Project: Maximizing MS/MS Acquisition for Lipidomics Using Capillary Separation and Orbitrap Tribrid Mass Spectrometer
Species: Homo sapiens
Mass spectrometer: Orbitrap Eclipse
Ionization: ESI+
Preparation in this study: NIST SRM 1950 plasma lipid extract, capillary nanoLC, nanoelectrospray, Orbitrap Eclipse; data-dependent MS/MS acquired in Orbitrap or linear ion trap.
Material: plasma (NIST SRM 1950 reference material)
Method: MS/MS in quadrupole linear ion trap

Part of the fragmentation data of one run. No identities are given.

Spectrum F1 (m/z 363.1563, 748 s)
57.0181	303
80.9910	240
84.1130	199
102.0440	319
123.1561	642
143.0891	394
145.0400	143
148.9371	800
159.0670	104
184.2370	227
193.1221	97
202.0230	779
216.1021	251
245.0681	96
284.8080	445
302.2500	115
324.1260	99
363.1530	999

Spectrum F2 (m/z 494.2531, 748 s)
80.0900	999
119.0820	529
123.1510	86
133.0811	79
135.0950	213
179.0760	95
184.1541	187
201.9991	130
207.0980	83
234.1641	86
246.0991	100
247.0280	72
251.2820	108
284.1311	106
285.1900	82
334.7710	101
466.4210	68
476.5790	76

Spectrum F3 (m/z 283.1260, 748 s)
54.9561	111
88.0950	377
119.0991	57
142.0181	999

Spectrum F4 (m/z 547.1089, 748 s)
119.0820	185
120.0600	65
133.0780	999
529.1750	68

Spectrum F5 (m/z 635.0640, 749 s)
61.9881	271
81.0640	97
120.9590	202
128.9090	101
137.9330	111
343.1610	115
409.9841	155
411.0280	106
435.2931	85
453.1261	277
502.6010	156
519.1801	92
522.3340	92
561.4010	105
563.1750	94
569.0070	98
599.0781	127
617.2971	999

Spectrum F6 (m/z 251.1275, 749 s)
57.0150	221
58.9460	999
80.9851	86
95.1110	133
99.0420	246
107.0670	94
109.1150	96
120.0520	72
121.1320	89
133.0421	167
149.0101	310
153.0670	68
163.0310	82
177.1051	67
191.1051	89
195.1821	71
209.0590	108
233.0331	121

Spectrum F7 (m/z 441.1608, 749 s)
99.0510	153
119.0680	999
352.2160	44

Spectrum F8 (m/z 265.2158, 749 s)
55.0170	494
56.9810	999
69.0320	922
81.0380	774
95.0280	714
107.0430	662
109.0581	738
121.0701	778
123.0270	469
133.1570	679
135.0700	975
149.0350	446
158.9780	430
163.1421	759
205.0990	584
209.0331	453
219.1391	706
247.2990	437

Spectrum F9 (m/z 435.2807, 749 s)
69.0310	65
81.0451	48
119.0031	999
120.0191	981
121.0771	264
123.1200	51
128.9671	45
134.9960	348
136.0970	372
137.0570	143
147.0380	60
149.0331	50
202.1410	156
267.0750	43
301.0601	42
323.0040	65
335.3421	59
417.2180	52

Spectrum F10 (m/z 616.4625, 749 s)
85.0170	446
89.0920	717
117.1100	871
119.1250	635
133.0890	999
175.1080	507
181.1321	251
202.1001	495
216.0990	202
233.1670	308
270.8401	233
291.2760	372
415.1820	262
448.6911	209
502.2290	235
545.5740	456
550.2930	285
599.2501	520

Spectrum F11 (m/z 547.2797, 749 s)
89.9781	45
114.9970	77
119.0820	999
131.9861	178
528.2830	55

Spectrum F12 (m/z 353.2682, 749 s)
56.9970	621
81.0690	350
85.0110	274
98.9850	999
100.0121	440
107.1031	444
109.0431	294
119.0170	280
120.9540	265
123.1630	619
133.1040	327
137.0480	402
151.1820	374
279.1821	323
293.1270	567
335.0050	538
335.3590	586
336.2370	284
